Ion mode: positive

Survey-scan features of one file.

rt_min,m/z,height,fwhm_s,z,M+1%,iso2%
1.69,228.970,1.1e2,6,1,20,9
1.78,270.103,4.9e1,3,-,-,-
1.78,277.075,4.3e1,3,-,-,-
1.79,270.099,6.3e1,4,-,-,-
1.80,124.043,3.7e1,4,-,-,-
1.81,141.963,1.4e2,52,-,-,-
1.83,186.963,4.5e1,8,-,-,-
1.84,322.113,6.8e1,4,-,-,-
1.84,470.109,4.5e1,3,-,-,-
1.84,482.103,3.4e1,5,1,32,-
1.86,346.055,6.2e1,3,-,-,-
1.87,484.116,1.1e2,4,-,-,-
1.88,613.156,1.3e2,3,-,-,-
1.88,165.058,1.3e2,3,-,-,-
1.88,308.085,1.1e2,4,-,-,-
1.88,312.135,7.4e1,3,-,-,-
1.88,101.028,5.0e1,3,-,-,-
1.89,136.079,6.3e1,4,-,-,-
1.90,166.074,7.5e1,3,-,-,-
1.90,241.159,4.1e1,10,-,-,-
1.92,170.050,3.9e1,4,-,-,-
1.94,414.165,4.5e1,3,-,-,-
1.95,186.964,5.0e1,5,-,-,-
2.00,138.095,4.8e1,3,-,-,-
2.01,102.016,3.6e1,15,-,-,-
2.04,116.074,5.0e1,4,-,-,-
2.04,148.058,4.0e1,4,-,-,-
2.04,241.160,3.6e1,4,-,-,-
2.08,130.011,4.4e1,24,-,-,-
2.11,186.962,5.5e1,16,-,-,-
2.16,342.143,6.7e1,3,-,-,-
2.17,180.092,1.5e2,3,-,-,-
2.18,124.043,6.2e1,4,-,-,-
2.21,361.144,3.4e1,3,-,-,-
2.23,319.053,8.0e1,4,1,23,-
2.23,318.047,5.9e1,4,-,-,-
2.23,582.163,4.6e1,4,-,-,-
2.23,145.055,4.5e1,4,-,-,-
2.24,132.051,7.3e1,2,-,-,-
2.24,427.981,4.7e1,4,-,-,-
2.24,692.086,4.4e1,2,-,-,-
2.25,229.114,5.0e1,4,-,-,-
2.26,282.160,9.3e1,4,-,-,-
2.26,229.110,6.5e1,4,-,-,-
2.29,186.962,5.8e1,9,-,-,-
2.31,158.007,9.5e1,46,-,-,-
2.35,102.017,4.0e1,26,-,-,-
2.36,146.064,1.2e2,3,-,-,-
2.39,191.040,5.8e1,3,-,-,-
2.39,208.068,4.9e1,4,-,-,-
2.39,163.045,3.6e1,3,-,-,-
2.40,182.977,3.6e1,8,-,-,-
2.43,514.156,5.1e1,3,-,-,-
2.44,138.060,7.6e1,3,-,-,-
2.44,358.002,5.4e1,2,-,-,-
2.44,111.025,3.9e1,9,-,-,-
2.47,186.962,5.7e1,10,-,-,-
2.47,182.978,3.7e1,5,-,-,-
2.50,127.044,5.8e1,5,-,-,-
2.51,370.103,4.1e1,3,-,-,-
2.52,886.014,7.4e1,4,-,-,-
2.52,750.041,7.2e1,2,-,-,-
2.52,465.963,5.5e1,3,-,-,-
2.52,870.988,5.2e1,2,-,-,-
2.52,888.021,4.9e1,3,-,-,-
2.53,460.959,1.5e2,4,-,-,-
2.53,625.999,5.2e1,3,-,-,-
2.53,182.038,3.9e1,5,-,-,-
2.55,344.089,3.6e1,6,-,-,-
2.56,167.096,1.1e2,3,1,12,-
2.56,121.088,7.2e1,2,-,-,-
2.56,149.063,3.7e1,2,-,-,-
2.59,327.990,3.7e1,3,-,-,-
2.63,158.085,1.3e2,4,-,-,-
2.63,384.117,9.7e1,3,-,-,-
2.63,358.093,6.0e1,4,1,24,-
2.63,365.201,4.2e1,3,-,-,-
2.64,371.009,1.2e2,3,-,-,-
2.64,155.038,1.1e2,3,-,-,-
2.64,341.047,5.1e1,4,-,-,-
2.64,137.027,4.9e1,3,-,-,-
2.66,195.129,3.9e1,5,-,-,-
2.66,162.059,3.7e1,3,-,-,-
2.66,344.102,3.6e1,2,-,-,-
2.70,220.121,9.9e1,2,-,-,-
2.73,282.981,6.9e1,4,-,-,-
2.82,283.084,8.8e1,3,-,-,-
2.82,188.116,6.5e1,3,-,-,-
2.82,314.015,4.1e1,3,-,-,-
2.85,355.116,7.2e1,3,-,-,-
2.93,154.991,3.7e1,4,-,-,-
2.97,284.997,7.4e1,3,-,-,-
3.02,239.152,4.1e1,4,-,-,-
3.05,298.098,7.2e1,2,-,-,-
3.09,186.961,7.9e1,43,-,-,-
3.11,392.151,6.7e1,3,-,-,-
3.32,504.984,7.2e1,5,-,-,-
3.33,422.026,1.4e2,4,-,-,-
3.33,817.169,1.1e2,3,1,41,-
3.33,498.171,7.6e1,2,-,-,-
3.33,393.076,6.4e1,4,1,20,-
3.33,239.050,5.7e1,2,-,-,-
3.33,209.056,5.4e1,3,-,-,-
3.33,449.066,4.4e1,4,-,-,-
3.33,371.118,4.1e1,2,-,-,-
3.34,254.112,1.4e2,3,1,14,-
3.34,208.068,1.2e2,3,-,-,-
3.34,494.119,1.2e2,3,-,-,-
3.34,907.265,1.0e2,2,-,-,-
3.34,368.107,6.2e1,5,-,-,-
3.34,753.068,5.4e1,3,1,50,-
3.34,438.121,4.1e1,4,-,-,-
3.34,306.034,3.7e1,3,-,-,-
3.34,185.123,3.6e1,4,-,-,-
3.35,467.074,1.6e2,4,-,-,-
3.35,381.149,1.5e2,3,1,22,-
3.35,518.078,4.1e1,3,-,-,-
3.35,367.092,3.5e1,4,-,-,-
3.41,409.107,3.5e1,4,-,-,-
3.42,225.080,1.6e2,2,-,-,-
3.42,440.041,1.6e2,2,-,-,-
3.42,404.156,7.5e1,3,-,-,-
3.42,411.090,5.3e1,4,-,-,-
3.42,441.052,3.9e1,4,-,-,-
3.46,903.267,1.6e2,3,1,39,-
3.46,102.017,4.8e1,9,-,-,-
3.48,310.146,3.7e1,4,-,-,-
3.52,369.124,6.3e1,5,-,-,-
3.52,102.016,4.5e1,4,-,-,-
3.55,130.010,5.2e1,8,-,-,-
3.55,757.207,3.7e1,3,-,-,-
3.61,277.174,3.8e1,3,-,-,-
3.62,130.012,5.3e1,27,-,-,-
3.67,125.026,4.4e1,3,-,-,-
3.68,186.963,6.7e1,8,-,-,-
3.69,113.967,1.5e2,381,-,-,-
3.69,102.015,5.9e1,8,-,-,-
3.70,130.162,3.9e1,4,-,-,-
3.72,795.135,5.6e1,3,-,-,-
3.72,835.160,4.6e1,3,-,-,-
3.73,422.137,9.9e1,4,-,-,-
3.73,649.080,9.2e1,3,-,-,-
3.73,648.074,7.2e1,3,-,-,-
3.73,186.961,6.0e1,7,-,-,-
3.74,364.127,1.4e2,3,-,-,-
3.75,400.009,4.4e1,3,-,-,-
3.81,673.121,1.3e2,2,1,38,-
3.81,378.027,9.3e1,2,-,-,-
3.81,369.123,8.7e1,3,-,-,-
3.81,599.150,7.1e1,3,2,54,-
3.81,174.974,6.8e1,6,-,-,-
3.81,994.256,6.3e1,3,-,-,-
3.81,233.088,5.2e1,4,-,-,-
3.81,573.141,4.9e1,2,-,-,-
3.81,1186.813,4.7e1,2,-,-,-
3.81,792.712,4.6e1,2,-,-,-
3.81,459.064,3.7e1,3,-,-,-
3.82,175.043,1.4e2,3,1,16,-
3.82,549.180,1.3e2,3,-,-,-
3.82,207.421,1.3e2,3,-,-,-
3.82,414.082,1.0e2,2,2,45,-
3.82,325.115,9.3e1,3,-,-,-
3.82,609.140,8.6e1,3,-,-,-
3.82,602.094,8.2e1,3,-,-,-
3.82,482.055,5.6e1,3,1,35,-
3.82,349.072,5.1e1,4,-,-,-
3.82,621.108,3.4e1,3,-,-,-
3.83,993.235,4.6e1,3,-,-,-
3.84,922.117,4.0e1,3,-,-,-
3.85,383.127,7.9e1,3,-,-,-
3.85,382.103,6.4e1,3,-,-,-
3.86,400.130,1.5e2,3,-,-,-
3.86,532.998,1.4e2,3,1,42,-
3.86,595.163,1.0e2,3,-,-,-
3.86,452.035,7.5e1,2,-,-,-
3.86,431.110,4.3e1,2,-,-,-
3.86,403.124,5.5e1,5,-,-,-
3.88,130.011,4.9e1,5,-,-,-
3.92,186.964,6.6e1,5,-,-,-
3.93,355.117,5.2e1,4,-,-,-
3.93,373.129,4.9e1,3,-,-,-
3.96,411.093,8.7e1,4,-,-,-
3.96,386.126,7.2e1,4,-,-,-
3.96,224.073,7.1e1,3,-,-,-
3.97,418.170,1.3e2,3,-,-,-
3.97,811.140,1.3e2,3,-,-,-
3.97,425.084,1.2e2,5,-,-,-
3.97,441.047,1.2e2,3,-,-,-
3.97,386.120,1.0e2,4,-,-,-
3.97,409.115,9.2e1,3,-,-,-
3.97,208.075,8.1e1,5,-,-,-
3.97,595.165,5.1e1,4,-,-,-
3.97,781.171,5.0e1,2,-,-,-
3.97,338.013,4.9e1,3,-,-,-
3.97,741.213,4.6e1,4,-,-,-
3.97,810.125,1.2e2,3,-,-,-
3.97,341.139,5.5e1,3,-,-,-
3.97,611.151,5.0e1,3,-,-,-
3.97,154.991,4.7e1,9,-,-,-
3.97,812.132,4.3e1,3,-,-,-
3.97,700.284,3.8e1,3,-,-,-
4.00,538.194,7.9e1,4,1,37,-
4.00,149.102,3.4e1,3,-,-,-
4.01,225.153,6.3e1,4,-,-,-
4.01,189.131,3.6e1,4,-,-,-
4.02,355.121,5.1e1,3,-,-,-
4.03,128.955,7.6e1,49,-,-,-
4.05,787.222,3.6e1,2,-,-,-
4.06,186.962,7.8e1,22,-,-,-
4.12,111.022,5.8e1,48,-,-,-
4.14,354.123,6.5e1,4,-,-,-
4.14,154.994,4.0e1,9,-,-,-
4.15,207.070,7.5e1,4,-,-,-
4.16,218.107,1.5e2,3,-,-,-
4.16,200.095,7.1e1,3,-,-,-
4.16,104.036,5.4e1,3,-,-,-
4.17,193.053,7.0e1,4,-,-,-
4.18,325.057,3.4e1,4,-,-,-
4.19,815.330,4.3e1,3,-,-,-
4.25,433.114,1.6e2,3,-,-,-
4.25,162.060,6.0e1,4,-,-,-
4.25,648.070,4.9e1,3,-,-,-
4.26,340.163,1.2e2,3,1,27,-
4.26,417.073,8.8e1,3,1,40,-
4.26,698.166,6.5e1,3,-,-,-
4.26,699.157,5.2e1,3,-,-,-
4.27,127.043,8.9e1,3,-,-,-
4.27,231.055,7.2e1,3,-,-,-
4.27,376.048,6.6e1,3,-,-,-
4.27,345.123,4.6e1,4,-,-,-
4.29,449.111,7.7e1,3,-,-,-
4.34,237.195,7.8e1,3,-,-,-
4.34,741.214,5.3e1,3,-,-,-
4.35,154.987,4.9e1,5,-,-,-
4.35,575.176,1.2e2,4,1,27,-
4.41,443.295,1.3e2,4,-,-,-
4.42,512.202,5.2e1,3,-,-,-
4.42,741.210,3.5e1,3,-,-,-
4.43,205.048,1.0e2,3,-,-,-
4.43,421.018,1.0e2,4,-,-,-
4.44,452.037,1.2e2,3,-,-,-
4.44,206.056,9.2e1,3,-,-,-
4.44,877.185,8.7e1,2,-,-,-
4.44,558.190,8.2e1,3,-,-,-
4.44,401.125,7.7e1,2,-,-,-
4.44,422.024,7.1e1,4,-,-,-
4.44,177.054,6.6e1,3,-,-,-
4.44,534.998,6.1e1,3,-,-,-
4.44,532.995,5.0e1,4,-,-,-
4.44,402.120,4.3e1,2,-,-,-
4.50,102.017,5.9e1,61,-,-,-
4.54,128.956,8.3e1,33,-,-,-
4.54,189.130,4.1e1,4,-,-,-
4.55,440.114,1.4e2,3,-,-,-
4.55,225.152,1.3e2,3,-,-,-
4.55,165.132,5.3e1,4,-,-,-
4.57,154.994,4.5e1,7,-,-,-
4.58,529.066,4.3e1,3,-,-,-
4.59,632.078,1.4e2,3,-,-,-
4.59,528.057,1.2e2,4,-,-,-
4.59,1065.177,4.8e1,3,-,-,-
4.59,287.058,4.2e1,3,-,-,-
4.61,653.278,3.9e1,5,-,-,-
4.62,637.273,1.1e2,6,-,-,-
4.63,635.267,1.0e2,4,-,-,-
4.64,503.191,1.3e2,3,-,-,-
4.64,186.963,7.3e1,7,-,-,-
4.65,504.187,3.8e1,5,-,-,-
4.68,540.241,4.5e1,3,-,-,-
4.68,219.105,6.1e1,4,-,-,-
4.70,111.986,3.9e1,17,-,-,-
4.71,374.146,6.2e1,2,1,18,-
4.74,141.963,8.9e1,56,-,-,-
4.74,130.012,6.2e1,54,-,-,-
4.75,237.116,3.8e1,4,-,-,-
4.76,343.118,3.7e1,3,-,-,-
4.76,156.976,3.6e1,7,-,-,-
4.77,325.109,7.0e1,3,-,-,-
4.78,436.183,7.8e1,3,1,29,-
4.79,441.136,1.4e2,3,-,-,-
4.79,355.124,8.3e1,4,-,-,-
4.79,450.197,5.5e1,3,-,-,-
4.79,472.065,4.1e1,3,-,-,-
4.79,457.108,3.8e1,4,-,-,-
4.83,130.013,6.3e1,9,-,-,-
4.86,363.071,1.4e2,5,-,-,-
4.86,229.981,8.0e1,10,-,-,-
4.86,440.015,4.4e1,3,-,-,-
4.87,679.145,1.4e2,3,1,58,-
4.87,395.011,1.4e2,4,-,-,-
4.87,633.103,1.3e2,3,-,-,-
4.87,1385.266,1.3e2,2,1,69,-
4.87,1414.226,1.1e2,4,-,-,-
4.87,1073.146,1.0e2,3,-,-,-
4.87,379.045,9.7e1,3,-,-,-
4.87,1059.143,9.6e1,3,1,76,-
4.87,426.162,9.4e1,4,-,-,-
4.87,342.087,9.4e1,4,-,-,-
4.87,527.178,7.7e1,4,-,-,-
4.87,619.067,7.6e1,4,-,-,-
4.87,412.015,7.6e1,4,-,-,-
4.87,695.148,6.8e1,4,-,-,-
4.87,331.117,5.6e1,2,-,-,-
4.87,1399.212,5.4e1,3,-,-,-
4.87,663.122,5.1e1,3,-,-,-
4.87,589.118,5.0e1,4,-,-,-
4.87,335.067,4.2e1,4,-,-,-
4.87,176.050,4.2e1,2,-,-,-
4.87,547.143,3.7e1,3,-,-,-
4.87,664.129,3.6e1,3,-,-,-
4.88,392.045,1.6e2,4,-,-,-
4.88,681.160,1.3e2,4,-,-,-
4.88,719.103,1.1e2,4,-,-,-
4.88,987.200,9.3e1,3,-,-,-
4.88,351.015,7.4e1,4,-,-,-
4.88,739.078,7.3e1,3,-,-,-
4.88,545.126,7.1e1,2,-,-,-
4.88,373.079,6.9e1,2,-,-,-
4.88,412.010,6.4e1,4,-,-,-
4.88,733.083,5.5e1,5,-,-,-
4.88,518.138,5.5e1,3,-,-,-
4.88,369.102,4.9e1,4,-,-,-
4.88,634.114,4.7e1,3,-,-,-
4.88,541.103,4.2e1,3,-,-,-
4.88,602.067,4.2e1,4,-,-,-
4.88,1072.132,3.6e1,2,-,-,-
4.88,696.168,3.6e1,2,-,-,-
4.88,559.091,3.5e1,3,-,-,-
4.89,513.086,1.0e2,4,-,-,-
4.89,391.065,4.9e1,4,-,-,-
4.90,350.011,1.5e2,5,-,-,-
4.90,147.046,6.5e1,5,-,-,-
4.90,464.211,8.4e1,4,1,23,-
4.90,812.143,5.7e1,3,-,-,-
4.90,147.050,5.4e1,5,-,-,-
4.90,438.181,4.2e1,4,-,-,-
4.90,419.156,4.1e1,4,-,-,-
4.91,457.109,1.1e2,2,-,-,-
4.91,257.107,8.9e1,4,-,-,-
4.91,179.072,6.8e1,4,-,-,-
4.91,473.075,5.3e1,3,-,-,-
4.91,469.188,3.8e1,4,-,-,-
4.93,561.162,7.2e1,5,1,41,-
4.96,365.051,1.4e2,5,-,-,-
4.96,703.140,7.4e1,3,1,34,-
4.96,251.188,4.9e1,7,-,-,-
4.96,1076.152,3.5e1,2,-,-,-
4.96,351.020,3.4e1,4,-,-,-
4.96,365.046,1.5e2,9,-,-,-
4.96,175.044,1.1e2,4,1,18,-
4.96,363.072,1.0e2,3,-,-,-
4.96,379.043,9.8e1,3,-,-,-
4.96,339.076,8.3e1,5,-,-,-
4.96,372.134,8.2e1,3,-,-,-
4.96,706.135,7.8e1,3,-,-,-
4.96,394.003,7.7e1,4,-,-,-
4.96,397.007,6.2e1,4,-,-,-
4.96,383.110,4.4e1,4,-,-,-
4.97,799.334,6.7e1,3,-,-,-
5.02,154.995,4.2e1,6,-,-,-
5.05,341.141,5.3e1,3,-,-,-
5.05,102.018,4.6e1,7,-,-,-
5.07,182.197,1.0e2,4,1,15,-
5.08,182.195,1.0e2,4,1,15,-
5.10,128.955,7.7e1,20,-,-,-
5.10,647.123,6.6e1,5,-,-,-
5.10,612.120,4.4e1,4,-,-,-
5.10,317.056,3.4e1,5,-,-,-
5.11,335.065,5.3e1,4,-,-,-
5.12,559.209,4.4e1,3,-,-,-
5.18,437.062,5.8e1,3,-,-,-
5.19,238.100,6.3e1,4,-,-,-
5.19,384.156,6.2e1,3,-,-,-
5.19,400.152,5.1e1,4,-,-,-
5.20,222.105,1.1e2,4,-,-,-
5.20,154.995,5.4e1,5,-,-,-
5.20,188.115,5.3e1,4,-,-,-
5.20,647.123,3.4e1,4,-,-,-
5.23,143.043,3.6e1,24,-,-,-
5.30,487.134,3.8e1,5,-,-,-
5.35,154.994,5.2e1,8,-,-,-
5.39,502.176,4.4e1,6,-,-,-
5.41,610.213,4.6e1,5,-,-,-
5.42,592.177,1.3e2,5,1,53,-
5.42,207.072,8.3e1,5,-,-,-
5.42,1203.387,6.4e1,3,-,-,-
5.42,624.227,6.2e1,4,-,-,-
5.42,610.203,4.6e1,4,-,-,-
5.42,465.096,4.5e1,4,-,-,-
5.45,186.960,7.8e1,6,1,14,-
5.45,154.991,5.1e1,5,-,-,-
5.46,102.016,5.8e1,59,-,-,-
5.46,111.986,4.0e1,23,-,-,-
5.56,182.980,4.2e1,7,-,-,-
5.59,112.019,4.0e1,23,-,-,-
5.62,186.962,9.2e1,71,-,-,-
5.70,202.131,1.1e2,4,1,16,-
5.72,665.282,3.6e1,5,-,-,-
5.72,207.070,9.8e1,6,-,-,-
5.72,646.093,7.3e1,5,-,-,-
